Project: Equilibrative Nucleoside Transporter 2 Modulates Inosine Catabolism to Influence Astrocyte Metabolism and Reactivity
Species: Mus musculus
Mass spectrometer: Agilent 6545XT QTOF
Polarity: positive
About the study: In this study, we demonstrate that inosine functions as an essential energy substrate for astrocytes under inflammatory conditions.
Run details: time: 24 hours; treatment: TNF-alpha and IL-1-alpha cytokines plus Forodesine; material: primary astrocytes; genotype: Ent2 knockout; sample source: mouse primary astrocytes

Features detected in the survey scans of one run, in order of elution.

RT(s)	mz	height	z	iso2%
351	743.085	9.5e2	3	-
351	146.165	6.0e2	-	-
351	82.065	3.6e2	-	-
351	160.901	3.0e2	-	-
352	127.004	4.3e2	-	-
353	583.913	6.3e2	-	-
353	1036.975	5.5e2	-	-
353	337.141	3.8e2	-	-
354	1014.995	1.2e3	-	-
354	1052.949	4.7e2	-	-
354	627.946	2.8e2	-	-
355	712.189	6.2e2	-	-
355	130.050	4.4e2	-	-
355	100.076	4.1e2	-	-
355	111.080	7.2e2	-	-
355	112.051	3.4e2	-	-
355	154.086	3.3e2	-	-
356	567.938	1.4e3	-	-
356	360.033	1.2e3	-	-
356	344.058	6.3e2	-	-
356	322.077	4.9e2	-	-
356	605.894	3.5e2	-	-
356	195.138	2.7e2	-	-
356	165.054	2.7e2	-	-
356	551.964	7.9e2	-	-
356	487.292	4.5e2	-	-
356	227.117	3.3e2	-	-
357	123.117	3.9e2	-	-
357	183.101	3.5e2	-	-
357	109.051	4.8e2	-	-
357	122.097	3.3e2	-	-
357	181.123	2.5e2	-	-
358	155.070	4.3e2	-	-
358	135.044	2.4e2	-	-
358	121.064	3.6e2	-	-
358	589.920	3.1e2	-	-
358	427.377	2.8e2	-	-
360	111.044	3.4e2	-	-
360	110.071	1.0e3	-	-
360	125.071	4.5e2	-	-
361	93.070	7.0e2	-	-
361	132.076	5.3e2	-	-
361	212.851	3.3e2	-	-
361	196.877	5.0e2	-	-
361	137.097	4.4e2	-	-
361	429.239	2.9e2	-	-
362	200.095	4.7e2	-	-
362	153.091	4.1e2	-	-
362	437.097	2.6e2	-	-
362	85.065	3.3e2	-	-
363	444.030	1.4e3	-	-
363	466.012	4.8e2	-	-
363	481.986	4.8e2	-	-
363	88.076	4.3e2	-	-
363	124.086	3.6e2	-	-
363	114.103	9.0e2	-	-
363	438.117	8.3e2	-	-
363	152.057	8.0e2	-	-
363	98.060	5.9e2	-	-
363	115.086	4.6e2	-	-
364	131.128	5.3e2	-	-
364	195.138	3.1e2	-	-
364	463.316	2.7e2	-	-
364	70.066	1.5e3	-	-
364	979.147	1.1e3	3	-
364	251.982	3.4e2	-	-
365	734.613	1.1e3	-	-
365	112.087	6.2e2	-	-
365	180.904	5.0e2	-	-
365	133.098	4.8e2	-	-
365	176.876	3.2e2	-	-
365	159.168	3.1e2	-	-
366	144.927	4.0e2	-	-
366	123.055	4.0e2	-	-
366	218.859	3.8e2	-	-
366	127.098	3.5e2	-	-
366	165.054	3.2e2	-	-
366	437.302	2.9e2	-	-
367	482.270	1.3e3	1	-
367	212.851	3.9e2	-	-
367	119.087	3.1e2	-	-
367	160.901	6.6e2	-	-
367	55.054	4.3e2	-	-
368	128.070	5.4e2	-	-
368	250.987	2.8e2	-	-
368	429.240	4.3e2	-	-
368	122.097	3.6e2	-	-
368	141.092	3.1e2	-	-
369	544.911	1.1e3	-	-
369	528.938	5.7e2	-	-
369	103.086	4.6e2	-	-
369	152.070	4.3e2	-	-
369	560.886	4.2e2	-	-
369	556.137	1.5e3	-	-
369	97.028	4.8e2	-	-
369	183.101	4.5e2	-	-
369	186.078	3.8e2	-	-
369	359.123	3.1e2	-	-
370	258.110	1.4e3	-	-
370	144.113	4.7e2	-	-
370	1097.123	4.3e2	-	-
370	180.998	3.8e2	-	-
370	114.066	3.3e2	-	-
371	307.083	9.2e2	-	-
371	810.135	5.2e2	-	-
371	263.134	3.7e2	-	-
371	154.086	3.5e2	-	-
371	130.050	9.2e2	-	-
371	484.116	8.5e2	-	-
371	935.969	6.5e2	2	-
371	624.316	4.0e2	3	-
372	744.080	8.2e2	-	-
372	337.142	3.6e2	-	-
372	308.091	3.6e2	-	-
372	669.077	5.5e2	-	-
372	191.140	3.3e2	-	-
373	673.095	1.1e3	-	-
373	84.045	9.8e2	-	-
373	375.098	7.4e2	-	-
373	695.077	3.6e2	-	-
373	446.134	3.4e2	-	-
374	657.121	6.8e2	-	-
374	235.060	3.4e2	-	-
374	205.035	3.2e2	-	-
374	711.051	3.0e2	-	-
375	359.124	4.4e2	-	-
375	281.048	3.4e2	-	-
375	90.935	5.9e2	-	-
375	180.998	4.0e2	-	-
375	123.055	3.0e2	-	-
377	180.904	4.9e2	-	-
377	109.064	4.4e2	-	-
378	105.954	6.5e2	-	-
378	463.317	3.3e2	-	-
379	103.955	1.4e3	-	-
379	581.186	6.5e2	-	-
379	629.243	6.2e2	-	-
379	130.142	4.1e2	-	-
379	165.054	3.6e2	-	-
380	941.451	6.1e2	3	-
380	706.593	4.8e2	-	-
380	154.086	2.7e2	-	-
381	505.971	9.1e2	-	-
381	521.946	5.6e2	-	-
381	543.927	4.6e2	-	-
381	527.953	3.3e2	-	-
381	205.035	3.1e2	-	-
381	437.301	2.7e2	-	-
382	82.914	6.2e2	-	-
382	250.986	2.5e2	-	-
382	195.138	2.4e2	-	-
382	95.024	5.4e2	-	-
383	124.086	5.0e2	-	-
383	129.102	4.0e2	-	-
383	124.076	3.8e2	-	-
383	425.362	3.1e2	-	-
384	109.076	5.1e2	-	-
384	85.065	4.8e2	-	-
384	147.113	1.2e3	-	-
384	203.223	7.6e2	-	-
384	139.075	5.1e2	-	-
384	196.877	4.8e2	-	-
384	112.076	4.3e2	-	-
385	147.168	4.1e2	-	-
385	198.196	4.1e2	-	-
385	73.085	3.6e2	-	-
385	67.055	3.5e2	-	-
385	56.050	3.0e2	-	-
385	153.138	2.5e2	-	-
385	320.218	4.7e2	-	-
385	113.115	3.1e2	-	-
386	246.155	1.5e3	-	-
386	413.213	5.6e2	-	-
386	188.116	3.8e2	-	-
386	218.859	3.6e2	-	-
386	183.149	3.3e2	-	-
386	183.101	2.7e2	-	-
387	251.982	3.6e2	-	-
387	144.138	4.4e2	-	-
388	180.998	3.8e2	-	-
388	561.952	9.2e2	-	-
388	155.070	3.8e2	-	-
389	545.977	1.4e3	-	-
389	258.110	5.7e2	-	-
389	567.959	4.9e2	-	-
389	79.054	4.3e2	-	-
389	427.376	2.6e2	-	-
389	583.933	5.1e2	-	-
389	107.086	4.1e2	-	-
389	154.086	3.2e2	-	-
390	182.079	7.4e2	-	-
390	524.999	4.1e2	-	-
390	140.056	5.5e2	-	-
390	185.077	2.9e2	-	-
390	123.117	2.9e2	-	-
391	113.046	5.2e2	-	-
391	109.064	4.9e2	-	-
392	165.054	3.9e2	-	-
392	176.875	4.3e2	-	-
393	98.975	5.3e2	-	-
